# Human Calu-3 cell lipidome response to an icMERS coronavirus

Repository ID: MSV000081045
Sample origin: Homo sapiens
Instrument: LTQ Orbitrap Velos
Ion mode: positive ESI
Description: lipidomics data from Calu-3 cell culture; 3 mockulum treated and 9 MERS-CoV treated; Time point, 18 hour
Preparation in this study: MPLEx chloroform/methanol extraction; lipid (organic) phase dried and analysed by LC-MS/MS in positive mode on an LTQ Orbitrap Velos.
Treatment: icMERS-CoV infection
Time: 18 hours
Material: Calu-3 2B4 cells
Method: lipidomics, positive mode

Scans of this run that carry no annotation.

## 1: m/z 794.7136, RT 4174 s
• 495.415 7
• 521.513 11
• 522.172 81
• 523.099 31
• 523.712 54
• 524.539 19
• 549.711 100
• 550.399 50
• 551.321 4
• 577.628 51
• 578.505 16
• 777.732 6

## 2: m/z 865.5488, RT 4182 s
• 339.994 15
• 473.546 71
• 490.660 6
• 491.547 100
• 806.781 7
• 847.831 8
• 848.552 10

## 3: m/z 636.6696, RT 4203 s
• 268.299 6
• 282.315 19
• 300.325 91
• 324.362 41
• 326.341 30
• 327.344 33
• 328.357 31
• 338.377 23
• 352.393 39
• 356.388 100
• 380.424 17
• 590.659 8
• 604.639 10
• 618.691 40

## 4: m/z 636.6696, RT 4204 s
• 282.354 11
• 300.334 100
• 310.315 5
• 314.339 18
• 324.368 8
• 576.643 8
• 578.619 4
• 581.397 30
• 604.750 34
• 618.796 84
• 619.674 36

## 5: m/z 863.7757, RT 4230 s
• 93.006 34
• 109.101 57
• 141.965 32
• 255.126 33
• 269.723 39
• 287.236 41
• 313.252 54
• 427.884 32
• 455.433 31
• 533.472 44
• 551.481 100
• 569.486 39
• 578.106 32
• 844.916 84

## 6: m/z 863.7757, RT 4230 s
• 313.261 24
• 507.609 29
• 525.605 20
• 533.567 30
• 551.569 70
• 564.739 18
• 589.604 27
• 591.734 17
• 606.712 25
• 607.662 25
• 807.908 35
• 845.155 54
• 846.153 100
• 847.046 67

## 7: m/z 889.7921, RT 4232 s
• 313.274 22
• 533.522 22
• 551.649 51
• 569.620 19
• 577.633 45
• 589.667 27
• 590.661 22
• 615.708 21
• 633.789 25
• 829.797 23
• 830.993 38
• 871.109 35
• 871.987 100
• 872.934 82

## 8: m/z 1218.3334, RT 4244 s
• 608.671 46
• 609.674 100
• 610.677 66
• 611.680 12

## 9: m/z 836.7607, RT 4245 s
• 523.681 7
• 535.710 5
• 537.678 100
• 549.680 41
• 551.679 11
• 563.689 95
• 565.660 25
• 577.664 69
• 591.672 32
• 819.909 13

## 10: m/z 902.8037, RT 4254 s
• 577.624 14
• 578.637 24
• 579.637 20
• 601.662 19
• 602.656 45
• 603.644 53
• 604.649 20
• 605.649 19
• 627.693 5
• 628.674 20
• 629.657 26
• 867.885 16
• 885.141 21
• 885.914 100

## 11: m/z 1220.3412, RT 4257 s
• 608.861 18
• 609.866 70
• 610.806 100
• 611.735 58
• 612.711 14

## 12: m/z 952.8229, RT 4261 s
• 311.285 6
• 312.291 5
• 603.692 26
• 605.790 50
• 606.686 100
• 607.594 42
• 649.632 5
• 650.641 14
• 651.655 11
• 652.689 14
• 653.647 45
• 917.905 5
• 934.922 27
• 935.867 77

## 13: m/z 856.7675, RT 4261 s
• 184.073 100
• 856.775 25

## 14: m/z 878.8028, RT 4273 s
• 577.773 37
• 578.695 100
• 579.586 87
• 603.675 12
• 604.663 45
• 605.614 44
• 860.932 5
• 861.876 23

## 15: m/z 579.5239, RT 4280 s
• 135.073 13
• 151.100 10
• 239.246 53
• 240.244 39
• 247.243 25
• 248.259 23
• 265.266 95
• 266.242 100
• 267.249 16
• 313.319 16
• 314.292 19
• 321.293 15
• 322.342 20
• 504.580 18

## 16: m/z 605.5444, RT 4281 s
• 93.070 11
• 95.085 68
• 96.088 10
• 97.101 38
• 109.101 47
• 111.116 19
• 121.101 34
• 123.117 22
• 135.117 35
• 149.132 17
• 247.242 11
• 265.252 23
• 266.256 11
• 605.546 100

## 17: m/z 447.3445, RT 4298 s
• 85.078 28
• 99.027 22
• 141.050 88
• 148.919 10
• 289.086 100
• 307.161 37
• 429.366 7

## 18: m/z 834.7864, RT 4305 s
• 100.979 4
• 169.994 4
• 184.073 100
• 185.077 21
• 267.269 5
• 268.270 5
• 324.331 5
• 325.926 4
• 424.701 4
• 520.489 4
• 563.505 8
• 699.603 5
• 700.675 5
• 716.924 5

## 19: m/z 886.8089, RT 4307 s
• 184.073 100
• 185.077 16
• 840.884 5
• 868.904 9

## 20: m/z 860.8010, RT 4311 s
• 184.073 100
• 185.077 19
• 186.078 5
• 267.268 18
• 323.330 8

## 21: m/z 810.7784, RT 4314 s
• 523.537 21
• 536.552 17
• 537.563 100
• 538.600 13
• 539.595 12
• 551.554 45
• 564.645 10
• 565.618 31
• 752.831 14
• 753.739 11
• 754.810 13
• 791.937 11
• 792.974 35
• 793.835 23

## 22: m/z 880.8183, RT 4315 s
• 551.577 4
• 552.594 11
• 553.609 9
• 577.668 28
• 578.645 84
• 579.614 100
• 580.619 69
• 581.598 63
• 605.658 21
• 606.656 72
• 607.628 77
• 863.868 15

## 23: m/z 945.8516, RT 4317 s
• 607.661 16
• 619.665 8
• 642.635 13
• 643.615 28
• 644.641 25
• 645.626 22
• 646.633 9
• 885.865 8
• 886.983 9
• 909.898 19
• 910.926 8
• 927.004 17
• 927.952 100
• 928.927 82

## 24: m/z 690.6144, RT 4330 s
• 96.048 15
• 97.100 34
• 109.101 36
• 123.116 22
• 184.073 100
• 211.031 15
• 263.022 17
• 328.763 16
• 356.387 22
• 377.792 16
• 409.497 18
• 472.004 18
• 661.103 16
• 661.753 26

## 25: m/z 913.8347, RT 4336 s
• 563.658 14
• 564.643 23
• 565.692 10
• 566.662 18
• 567.668 6
• 612.653 5
• 613.698 6
• 614.682 10
• 629.685 9
• 640.674 6
• 654.673 7
• 656.690 5
• 896.233 22
• 896.971 100

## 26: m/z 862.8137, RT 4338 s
• 95.086 36
• 184.074 53
• 265.255 25
• 314.863 24
• 316.395 21
• 427.197 21
• 550.634 28
• 563.503 100
• 577.518 59
• 589.520 43
• 594.652 75
• 603.531 22
• 823.447 21
• 844.922 47

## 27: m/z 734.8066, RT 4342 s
• 184.058 6
• 356.380 7
• 370.374 15
• 716.639 20
• 717.803 100

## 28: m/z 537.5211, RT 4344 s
• 113.070 9
• 127.012 14
• 141.055 26
• 155.107 30
• 169.084 18
• 183.150 15
• 225.214 29
• 239.212 19
• 263.309 33
• 281.253 100
• 282.181 15
• 297.370 38
• 519.561 13
• 520.231 11

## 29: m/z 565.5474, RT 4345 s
• 120.994 13
• 123.060 16
• 135.012 21
• 137.059 15
• 155.083 15
• 225.179 16
• 281.264 35
• 282.248 30
• 289.277 33
• 290.266 48
• 297.275 19
• 307.314 70
• 308.315 100
• 309.333 26

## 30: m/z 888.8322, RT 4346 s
• 109.101 44
• 184.073 100
• 265.255 44
• 308.687 38
• 323.330 47
• 483.769 37
• 544.351 42
• 555.411 41
• 589.517 82
• 664.556 37
• 681.297 45
• 686.053 38
• 804.419 45
• 870.928 62
